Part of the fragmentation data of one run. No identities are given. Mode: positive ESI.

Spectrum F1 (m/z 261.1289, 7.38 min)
mz <- c(261.133, 217.074, 130.086, 136.070, 216.111, 152.926, 218.086, 197.126, 164.843, 131.000)
intensity <- c(100, 25, 13, 10, 10, 10, 10, 9, 9, 8)

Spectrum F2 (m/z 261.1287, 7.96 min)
mz <- c(261.131, 195.016, 194.978, 120.083, 139.931, 203.007, 252.073, 234.285, 259.063, 175.914)
intensity <- c(100, 11, 10, 9, 8, 8, 8, 8, 8, 7)

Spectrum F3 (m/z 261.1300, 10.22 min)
mz <- c(261.132, 241.910, 150.958, 170.924, 192.982, 130.068, 259.133, 217.856, 219.092, 254.956)
intensity <- c(100, 10, 9, 8, 8, 8, 8, 7, 7, 7)

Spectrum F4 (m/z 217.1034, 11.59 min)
mz <- c(217.104, 101.017, 129.082, 189.961)
intensity <- c(100, 8, 7, 6)

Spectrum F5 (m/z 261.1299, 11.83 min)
mz <- c(261.131, 62.946, 248.075, 212.877, 177.008, 215.910, 163.209, 147.129, 94.023, 220.053)
intensity <- c(100, 11, 9, 8, 8, 7, 7, 7, 6, 6)

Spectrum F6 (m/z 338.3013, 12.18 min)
mz <- c(338.301, 169.999, 277.296, 226.096, 157.057, 216.150, 305.316, 290.902, 336.154, 219.139)
intensity <- c(100, 9, 8, 8, 7, 7, 7, 7, 7, 7)

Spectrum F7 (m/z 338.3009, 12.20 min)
mz <- c(338.304, 87.035, 122.020, 319.937, 186.813, 236.172, 86.916, 173.987, 138.850, 252.047)
intensity <- c(100, 5, 5, 5, 5, 5, 4, 4, 4, 4)

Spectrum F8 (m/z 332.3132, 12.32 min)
mz <- c(332.316, 284.298, 317.014, 302.014, 306.848, 103.851, 313.258, 160.956, 321.884, 118.088)
intensity <- c(100, 31, 7, 7, 7, 6, 6, 6, 6, 6)

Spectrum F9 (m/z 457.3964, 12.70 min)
mz <- c(457.398, 116.067, 380.311, 398.330, 158.084, 438.662, 163.145, 175.075, 415.020, 421.317)
intensity <- c(100, 16, 12, 11, 8, 8, 6, 6, 6, 6)

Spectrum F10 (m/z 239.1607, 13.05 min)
mz <- c(239.160, 55.007, 219.938, 227.043, 218.926, 222.923, 196.989, 142.044, 197.126, 46.073)
intensity <- c(100, 8, 8, 8, 7, 6, 6, 6, 6, 6)

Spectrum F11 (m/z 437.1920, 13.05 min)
mz <- c(437.191, 421.361, 244.969, 422.342, 419.158, 368.983, 381.750, 384.313, 348.329, 408.397)
intensity <- c(100, 9, 7, 7, 7, 6, 6, 6, 5, 5)

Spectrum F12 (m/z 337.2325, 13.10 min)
mz <- c(337.235, 239.166, 96.891, 122.060, 261.822, 218.865, 186.969, 334.234, 245.871, 250.149)
intensity <- c(100, 16, 9, 7, 7, 7, 7, 6, 6, 5)

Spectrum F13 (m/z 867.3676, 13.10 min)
mz <- c(453.166, 454.172, 455.169, 456.180, 437.194, 449.652, 206.839, 402.791, 133.983, 145.092)
intensity <- c(100, 31, 10, 5, 5, 3, 3, 3, 3, 3)

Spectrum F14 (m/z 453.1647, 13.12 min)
mz <- c(453.166, 239.165, 384.325, 350.409, 378.839, 205.005, 385.430, 211.777, 419.338, 428.336)
intensity <- c(100, 12, 8, 7, 7, 7, 7, 6, 6, 6)

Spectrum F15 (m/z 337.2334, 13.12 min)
mz <- c(337.234, 127.036, 239.167, 297.092, 270.763, 296.215, 302.994, 317.943, 153.130, 312.765)
intensity <- c(100, 5, 5, 5, 4, 4, 4, 4, 4, 4)

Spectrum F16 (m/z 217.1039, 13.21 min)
mz <- c(217.105, 167.086, 54.970, 169.840, 215.080, 196.917, 163.026, 175.824)
intensity <- c(100, 10, 7, 7, 6, 6, 5, 5)

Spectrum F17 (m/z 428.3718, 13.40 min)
mz <- c(428.372, 309.278, 310.276, 121.103, 85.058, 214.083, 45.912, 297.975, 425.117, 220.901)
intensity <- c(100, 54, 10, 8, 7, 7, 6, 6, 6, 6)

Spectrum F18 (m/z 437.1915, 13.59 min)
mz <- c(437.190, 421.359, 301.175, 422.371, 402.407, 122.950, 245.808, 297.044, 383.295, 422.204)
intensity <- c(100, 14, 5, 5, 5, 5, 5, 4, 4, 4)

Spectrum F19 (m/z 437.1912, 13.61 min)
mz <- c(437.194, 421.359, 185.231, 418.162, 291.228, 330.341, 392.181, 217.845, 274.955, 303.110)
intensity <- c(100, 12, 8, 8, 7, 7, 7, 7, 6, 6)

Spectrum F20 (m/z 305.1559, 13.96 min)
mz <- c(305.158, 303.137, 263.900, 221.162, 217.897, 163.881, 190.875, 232.130, 263.057, 211.832)
intensity <- c(100, 24, 9, 5, 5, 5, 5, 5, 5, 4)

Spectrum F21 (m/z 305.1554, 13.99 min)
mz <- c(305.158, 303.137, 214.992, 227.022, 249.774, 285.283, 207.770, 176.133, 257.997, 238.244)
intensity <- c(100, 21, 4, 4, 4, 4, 4, 3, 3, 3)

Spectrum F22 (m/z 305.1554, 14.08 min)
mz <- c(305.158, 176.839, 303.144, 149.021, 153.140, 148.875, 199.863, 294.006, 219.838, 303.317)
intensity <- c(100, 9, 9, 7, 7, 7, 7, 6, 6, 6)

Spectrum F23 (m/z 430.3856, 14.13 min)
mz <- c(430.386, 311.292, 312.299, 373.239, 346.720, 342.139, 146.980, 247.815, 253.890, 129.069)
intensity <- c(100, 46, 17, 6, 5, 5, 4, 4, 4, 4)

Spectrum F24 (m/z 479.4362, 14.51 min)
mz <- c(479.437, 461.428, 462.427, 463.428, 374.193, 477.427, 434.753, 288.926, 129.990, 225.142)
intensity <- c(100, 28, 13, 9, 9, 9, 9, 8, 8, 8)

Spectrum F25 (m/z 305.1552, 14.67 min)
mz <- c(305.157, 281.912, 303.140, 246.114, 180.880, 302.908, 286.287, 219.136, 285.890, 47.947)
intensity <- c(100, 7, 7, 6, 6, 6, 6, 5, 5, 5)

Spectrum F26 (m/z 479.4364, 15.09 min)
mz <- c(479.439, 461.432, 321.325, 423.363, 462.431, 477.435, 376.287, 421.362, 83.052, 463.415)
intensity <- c(100, 41, 26, 17, 10, 10, 9, 9, 9, 9)

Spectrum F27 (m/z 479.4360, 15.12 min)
mz <- c(479.439, 461.426, 321.328, 322.325, 225.141, 462.431, 421.364, 446.194, 87.065, 336.202)
intensity <- c(100, 30, 17, 16, 16, 10, 9, 8, 7, 7)

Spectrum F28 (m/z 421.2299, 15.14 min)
mz <- c(421.232, 419.182, 131.007, 263.189, 309.049, 146.983, 149.021, 419.314, 186.991, 419.233)
intensity <- c(100, 8, 8, 8, 7, 6, 6, 6, 6, 6)

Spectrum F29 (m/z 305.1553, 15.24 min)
mz <- c(305.156, 149.025, 254.289, 285.176, 191.145, 221.961, 249.799, 184.895, 287.287, 168.884)
intensity <- c(100, 11, 5, 5, 5, 5, 5, 4, 4, 4)

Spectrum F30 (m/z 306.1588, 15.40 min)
mz <- c(306.160, 149.020, 265.162, 270.812, 300.936, 132.162, 57.985, 131.100, 263.163)
intensity <- c(100, 46, 20, 20, 20, 19, 17, 15, 15)

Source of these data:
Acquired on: maXis
Preparation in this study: Agar plugs extracted with 4:1 ethyl acetate-methanol plus 0.1% TFA, sonicated, dried, resuspended in acetonitrile; UHPLC Kinetex C18 with water/acetonitrile formic acid gradient, maXis Q-TOF, ESI positive, data-dependent MS/MS.
This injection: run type: medium control
Data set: Lichen isolates
MassIVE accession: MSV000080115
